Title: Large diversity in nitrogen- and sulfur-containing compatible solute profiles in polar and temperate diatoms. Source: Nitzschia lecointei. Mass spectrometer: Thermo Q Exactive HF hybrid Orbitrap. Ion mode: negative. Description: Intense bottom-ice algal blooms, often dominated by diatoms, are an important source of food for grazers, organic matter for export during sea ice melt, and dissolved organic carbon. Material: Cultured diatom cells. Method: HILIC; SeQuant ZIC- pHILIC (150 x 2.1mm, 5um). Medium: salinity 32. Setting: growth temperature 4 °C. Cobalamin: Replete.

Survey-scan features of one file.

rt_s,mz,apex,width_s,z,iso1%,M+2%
520,143.107,1.1e5,14,-,-,-
520,171.139,5.6e4,7,-,-,-
521,196.065,1.3e5,31,-,-,-
521,74.993,1.2e5,4,-,-,-
522,61.004,2.2e5,8,-,-,-
522,150.041,1.0e5,13,-,-,-
523,214.945,4.8e5,62,-,-,-
523,248.054,1.5e5,36,-,-,-
523,256.237,6.5e4,20,-,-,-
524,87.044,8.6e4,12,-,-,-
524,264.903,8.1e4,9,-,-,-
525,132.867,7.0e5,66,-,-,-
525,133.051,2.5e5,12,-,-,-
525,157.907,1.1e5,15,-,-,-
525,173.083,1.0e5,14,-,-,-
525,216.942,7.6e4,6,-,-,-
526,120.056,3.1e5,7,-,-,-
526,130.040,2.9e5,10,-,-,-
526,189.078,1.2e5,16,-,-,-
526,138.066,9.0e4,7,-,-,-
526,121.040,7.5e4,11,-,-,-
526,141.001,5.6e4,8,-,-,-
527,131.035,3.5e5,12,-,-,-
527,198.078,9.9e4,11,-,-,-
527,151.025,6.6e4,12,-,-,-
528,128.891,7.0e5,28,-,-,-
528,60.869,3.0e5,5,-,-,-
528,61.017,1.6e5,21,-,-,-
528,164.035,7.9e4,11,-,-,-
529,60.983,5.4e5,17,-,-,-
529,111.019,1.0e5,12,-,-,-
529,313.007,9.5e4,6,-,-,-
529,177.078,8.1e4,15,-,-,-
530,286.912,6.0e4,7,-,-,-
531,148.863,6.3e4,9,-,-,-
531,210.932,6.2e4,10,-,-,-
532,60.979,1.2e5,8,-,-,-
532,81.952,9.9e4,53,-,-,-
532,209.024,9.2e4,17,-,-,-
532,201.113,8.6e4,7,-,-,-
533,169.098,8.5e4,7,-,-,-
533,92.049,7.4e4,18,-,-,-
534,61.001,5.2e5,24,-,-,-
534,159.001,1.1e5,28,-,-,-
534,138.986,8.2e4,16,-,-,-
534,210.059,6.8e4,14,-,-,-
537,152.986,1.3e5,63,-,-,-
537,87.044,8.0e4,10,-,-,-
537,155.143,5.8e4,11,-,-,-
538,189.078,8.8e4,9,-,-,-
538,115.039,6.5e4,31,-,-,-
539,101.060,5.4e4,44,-,-,-
539,60.983,4.2e5,13,-,-,-
539,61.004,8.2e4,13,-,-,-
539,311.169,6.5e4,6,-,-,-
540,60.869,2.2e5,9,-,-,-
540,155.500,1.7e5,67,-,-,-
540,154.505,1.7e5,27,-,-,-
540,144.056,1.5e5,38,-,-,-
540,81.045,1.3e5,27,-,-,-
540,95.024,1.1e5,39,-,-,-
540,89.013,9.2e4,13,-,-,-
540,61.010,6.8e4,15,-,-,-
540,138.066,6.1e4,10,-,-,-
540,98.973,4.9e4,13,-,-,-
542,213.949,1.5e5,23,-,-,-
542,100.003,5.8e4,12,-,-,-
543,131.035,3.4e5,8,-,-,-
543,90.009,1.5e5,9,-,-,-
543,112.985,1.3e5,49,-,-,-
543,227.497,1.0e5,10,-,-,-
543,124.121,6.0e4,19,-,-,-
544,72.942,5.8e5,22,-,-,-
544,256.094,4.2e5,15,-,-,-
544,61.017,2.4e5,11,-,-,-
544,60.869,1.9e5,8,-,-,-
544,95.983,7.9e4,17,-,-,-
544,148.952,5.7e4,10,-,-,-
545,136.051,2.3e5,14,-,-,-
545,186.078,2.0e5,11,-,-,-
545,187.062,1.0e5,9,-,-,-
545,149.046,8.9e4,7,-,-,-
545,119.024,5.3e4,7,-,-,-
546,96.975,2.5e5,27,-,-,-
546,233.155,7.3e4,28,-,-,-
546,110.898,5.9e4,34,-,-,-
548,114.919,4.0e4,5,-,-,-
549,116.071,1.3e5,20,-,-,-
549,252.919,7.8e4,11,-,-,-
549,73.028,6.2e4,24,-,-,-
549,129.892,2.0e5,8,-,-,-
549,96.984,3.8e4,6,-,-,-
550,152.995,2.0e5,16,-,-,-
550,216.942,5.7e4,12,-,-,-
550,92.049,5.4e4,29,-,-,-
551,60.869,1.7e5,7,-,-,-
551,180.859,6.4e4,29,-,-,-
552,146.866,2.5e5,30,-,-,-
552,189.078,6.5e4,6,-,-,-
553,65.013,3.8e5,4,-,-,-
